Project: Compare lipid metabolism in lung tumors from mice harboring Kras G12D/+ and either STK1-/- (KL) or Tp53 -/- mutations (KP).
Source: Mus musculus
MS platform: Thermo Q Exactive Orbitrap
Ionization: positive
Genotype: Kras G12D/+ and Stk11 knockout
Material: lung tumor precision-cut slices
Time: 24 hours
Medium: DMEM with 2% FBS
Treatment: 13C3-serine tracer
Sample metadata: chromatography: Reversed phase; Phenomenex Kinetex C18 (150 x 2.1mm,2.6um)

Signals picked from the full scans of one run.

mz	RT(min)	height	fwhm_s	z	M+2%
866.781	15.26	1.2e6	16	-	-
694.598	15.27	8.6e5	9	1	-
908.732	15.27	6.3e5	9	-	-
919.749	15.28	4.2e6	12	1	26
957.859	15.28	9.9e5	30	-	-
851.753	15.28	6.9e5	8	-	-
1023.821	15.28	6.1e5	20	1	-
718.634	15.29	3.0e6	14	1	-
701.608	15.30	6.3e5	15	1	-
916.739	15.31	2.8e6	12	1	25
846.736	15.31	2.6e6	21	-	-
880.716	15.31	7.7e5	9	1	-
867.784	15.31	6.4e5	17	-	-
902.798	15.31	6.1e5	12	-	-
647.559	15.32	1.8e6	7	1	-
647.459	15.32	2.1e6	7	1	-
779.747	15.32	1.3e6	21	-	-
907.842	15.33	2.8e6	32	-	-
882.719	15.33	7.0e5	10	-	-
904.775	15.34	2.2e6	21	-	-
847.739	15.34	1.3e6	12	-	-
808.703	15.34	8.9e5	9	-	-
748.697	15.35	7.1e5	16	-	-
952.775	15.36	3.0e6	14	1	26
778.744	15.36	2.2e6	25	-	-
922.726	15.36	8.4e5	5	-	-
904.744	15.37	3.2e6	18	1	-
810.755	15.37	3.0e6	21	1	18
945.764	15.37	1.9e6	14	-	-
987.915	15.37	1.6e6	29	-	-
954.849	15.37	1.4e6	25	-	-
919.715	15.37	1.1e6	18	-	-
565.555	15.38	7.2e6	6	1	9
583.566	15.38	6.5e6	6	1	9
600.593	15.38	6.4e6	6	1	9
884.806	15.38	2.6e6	21	1	-
605.548	15.38	1.8e6	7	1	-
786.415	15.38	1.8e6	6	1	-
908.846	15.38	1.8e6	27	-	-
1022.817	15.38	8.9e5	13	-	-
